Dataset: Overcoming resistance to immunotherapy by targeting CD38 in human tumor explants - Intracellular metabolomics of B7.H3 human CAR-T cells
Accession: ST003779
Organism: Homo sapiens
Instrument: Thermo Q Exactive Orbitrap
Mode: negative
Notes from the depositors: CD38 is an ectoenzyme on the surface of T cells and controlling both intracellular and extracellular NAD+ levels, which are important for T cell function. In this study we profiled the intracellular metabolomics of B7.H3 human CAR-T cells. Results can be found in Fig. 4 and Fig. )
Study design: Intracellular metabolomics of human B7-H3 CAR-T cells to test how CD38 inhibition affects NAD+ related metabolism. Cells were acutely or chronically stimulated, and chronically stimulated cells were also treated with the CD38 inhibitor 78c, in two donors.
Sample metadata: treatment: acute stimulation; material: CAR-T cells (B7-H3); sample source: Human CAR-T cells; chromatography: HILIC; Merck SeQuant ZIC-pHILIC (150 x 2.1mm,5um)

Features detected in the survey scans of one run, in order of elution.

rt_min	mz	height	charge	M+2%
8.90	405.095	3.2e5	-	-
8.90	347.042	3.0e5	-	-
8.90	364.069	2.9e5	-	-
8.90	375.084	2.8e5	-	-
8.90	468.116	2.6e5	-	-
8.90	143.071	2.1e5	-	-
8.90	480.102	1.9e5	-	-
8.90	448.122	1.8e5	-	-
8.90	136.004	1.7e5	-	-
8.90	241.071	1.6e5	-	-
8.92	226.048	1.2e6	-	-
8.92	222.998	8.5e5	-	-
8.92	192.988	6.6e5	-	-
8.92	181.027	4.1e5	-	-
8.92	329.072	3.7e5	-	-
8.92	360.069	3.1e5	-	-
8.92	230.019	2.6e5	-	-
8.92	125.001	2.5e5	-	-
8.92	167.011	1.9e5	-	-
8.92	302.100	1.9e5	-	-
8.92	237.003	1.6e5	-	-
8.94	96.977	7.4e5	-	-
8.94	345.067	6.7e5	-	-
8.94	219.175	5.0e5	-	-
8.94	224.995	3.1e5	-	-
8.94	137.024	2.4e5	-	-
8.94	152.035	1.5e5	-	-
8.94	451.090	1.5e5	-	-
8.96	308.066	1.2e6	-	-
8.96	152.996	7.5e5	-	-
8.96	165.028	4.7e5	-	-
8.96	442.051	4.6e5	-	-
8.96	164.983	3.0e5	-	-
8.96	257.077	3.0e5	-	-
8.96	293.068	2.7e5	-	-
8.96	125.035	2.3e5	-	-
8.96	295.086	1.8e5	-	-
8.98	75.008	1.0e6	-	-
8.98	352.056	9.2e5	-	-
8.98	334.058	6.6e5	-	-
8.98	195.051	4.5e5	-	-
8.98	369.044	4.2e5	-	-
8.98	80.965	3.2e5	-	-
8.98	327.056	3.1e5	-	-
8.98	610.174	2.8e5	-	-
8.98	143.107	2.8e5	-	-
8.98	270.013	2.6e5	-	-
8.98	359.035	2.0e5	-	-
8.98	355.034	1.8e5	-	-
8.98	120.070	1.6e5	-	-
8.98	291.052	1.6e5	-	-
8.98	112.040	1.6e5	-	-
9.00	373.044	1.0e6	-	-
9.00	84.770	5.2e5	-	-
9.00	369.084	3.4e5	-	-
9.00	361.056	3.0e5	-	-
9.00	235.093	1.8e5	-	-
9.02	443.047	7.8e5	-	-
9.02	541.098	5.2e5	-	-
9.02	417.050	3.8e5	-	-
9.02	263.021	2.9e5	-	-
9.02	434.187	2.4e5	-	-
9.02	225.007	2.3e5	-	-
9.02	457.044	2.2e5	-	-
9.02	127.040	1.5e5	-	-
9.04	265.037	4.8e5	-	-
9.04	190.040	4.6e5	-	-
9.04	202.996	2.6e5	-	-
9.04	428.094	2.4e5	-	-
9.04	391.068	2.3e5	-	-
9.04	338.911	1.9e5	-	-
9.04	183.029	1.5e5	-	-
9.05	357.067	6.6e5	-	-
9.05	383.063	6.4e5	-	-
9.05	375.052	5.2e5	-	-
9.05	306.051	4.4e5	-	-
9.05	164.984	3.9e5	-	-
9.05	409.079	3.2e5	-	-
9.05	137.035	2.7e5	-	-
9.05	165.098	2.6e5	-	-
9.05	323.042	2.5e5	-	-
9.05	479.084	2.4e5	-	-
9.05	380.064	2.4e5	-	-
9.05	264.040	1.5e5	-	-
9.07	381.084	1.3e6	-	-
9.07	325.058	5.9e5	-	-
9.07	345.995	5.4e5	-	-
9.07	380.088	2.8e5	-	-
9.07	521.024	2.6e5	-	-
9.07	364.005	2.1e5	-	-
9.07	227.067	1.9e5	-	-
9.07	403.051	1.6e5	-	-
9.07	419.063	1.6e5	-	-
9.07	183.077	1.5e5	-	-
9.09	249.025	9.3e5	-	-
9.09	365.002	9.2e5	1	-
9.09	321.064	3.1e5	-	-
9.09	449.077	3.0e5	-	-
9.09	171.041	2.5e5	-	-
9.09	382.079	2.0e5	-	-
